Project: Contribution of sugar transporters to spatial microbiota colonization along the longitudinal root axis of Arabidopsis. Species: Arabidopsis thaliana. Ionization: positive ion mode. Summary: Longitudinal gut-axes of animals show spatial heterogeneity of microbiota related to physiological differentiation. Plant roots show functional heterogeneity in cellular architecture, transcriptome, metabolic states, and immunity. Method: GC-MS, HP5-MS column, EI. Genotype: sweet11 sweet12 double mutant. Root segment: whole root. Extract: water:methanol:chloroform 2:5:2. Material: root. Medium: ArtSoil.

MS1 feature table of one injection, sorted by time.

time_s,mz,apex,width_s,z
656,163.0,4.8e3,2,1
656,71.1,4.4e3,2,-
656,132.0,3.6e3,2,-
656,204.0,3.6e3,2,-
656,115.0,3.5e3,2,-
656,85.0,3.2e3,3,-
656,99.0,3.1e3,2,-
656,260.0,3.1e3,2,1
656,205.0,2.9e3,4,-
656,105.0,2.2e3,2,-
656,350.1,1.9e3,2,1
656,291.0,1.7e3,2,-
656,157.0,1.7e3,3,-
656,155.0,1.7e3,3,-
656,104.0,1.5e3,2,-
656,203.0,5.5e3,2,-
657,84.0,3.1e3,2,-
657,209.0,2.0e3,4,-
658,243.0,1.9e3,2,-
659,123.1,3.0e3,3,-
660,97.1,5.5e3,3,-
660,109.0,2.5e3,2,-
660,95.0,1.8e3,2,-
660,179.1,1.7e3,2,-
660,99.1,4.8e3,3,-
660,81.0,2.3e3,2,-
660,67.0,2.2e3,4,-
661,174.1,1.1e4,2,1
661,200.0,1.6e3,2,-
661,162.0,1.6e3,2,-
662,103.0,7.5e3,2,1
662,161.1,7.2e3,2,-
662,146.0,3.7e3,2,-
662,88.0,2.6e3,2,-
662,86.0,2.0e3,3,-
662,145.0,1.9e3,2,-
662,243.1,7.1e3,2,1
662,101.0,5.9e3,2,-
662,100.0,5.8e3,2,-
662,115.1,5.7e3,2,-
662,128.1,4.5e3,2,-
662,66.0,4.0e3,3,-
662,89.0,1.7e3,3,-
662,102.0,1.5e3,2,-
662,111.0,1.0e4,2,1
662,141.0,5.7e3,2,-
662,275.1,4.7e3,2,1
662,172.0,3.8e3,2,-
662,185.0,3.0e3,2,-
662,129.0,2.9e3,2,-
662,83.0,2.9e3,2,-
662,159.0,2.8e3,2,-
662,217.1,2.5e3,1,-
662,143.0,1.9e3,2,-
662,227.1,1.7e3,3,-
662,204.0,1.7e3,2,-
664,221.1,7.4e3,2,1
664,355.0,2.4e3,2,-
664,142.1,1.7e3,2,-
664,341.0,4.2e3,2,1
664,517.2,1.9e3,2,1
666,137.1,2.9e3,2,-
666,105.0,1.9e3,2,-
667,129.0,1.4e4,2,-
667,229.1,1.2e4,2,1
667,96.1,8.3e3,2,-
667,72.1,7.5e3,2,-
667,70.0,4.9e3,2,-
667,87.0,3.8e3,2,-
667,116.1,3.6e3,2,-
667,82.1,2.6e3,2,-
667,81.0,2.4e3,2,-
667,91.0,2.2e3,2,-
667,89.0,1.9e3,2,-
667,227.1,1.6e3,2,-
667,109.1,1.1e4,2,-
667,113.1,6.9e3,2,1
667,132.0,6.5e3,2,-
667,201.1,6.2e3,2,1
667,121.0,6.2e3,2,1
667,214.1,5.9e3,2,-
667,173.0,5.8e3,2,-
667,95.0,5.3e3,2,-
667,71.1,3.5e3,2,-
667,185.1,3.3e3,2,1
667,61.0,3.2e3,2,-
667,115.0,3.1e3,2,-
667,172.1,3.0e3,2,-
667,101.0,2.7e3,2,-
667,110.0,2.4e3,2,-
667,67.0,2.3e3,2,-
667,171.0,2.0e3,2,-
667,228.0,1.8e3,2,-
667,93.0,2.0e3,3,-
668,191.1,7.8e3,2,1
669,174.1,9.0e3,2,-
669,142.1,3.5e3,2,-
669,175.1,2.1e3,2,-
669,267.0,4.7e3,2,-
669,268.0,2.7e3,2,-
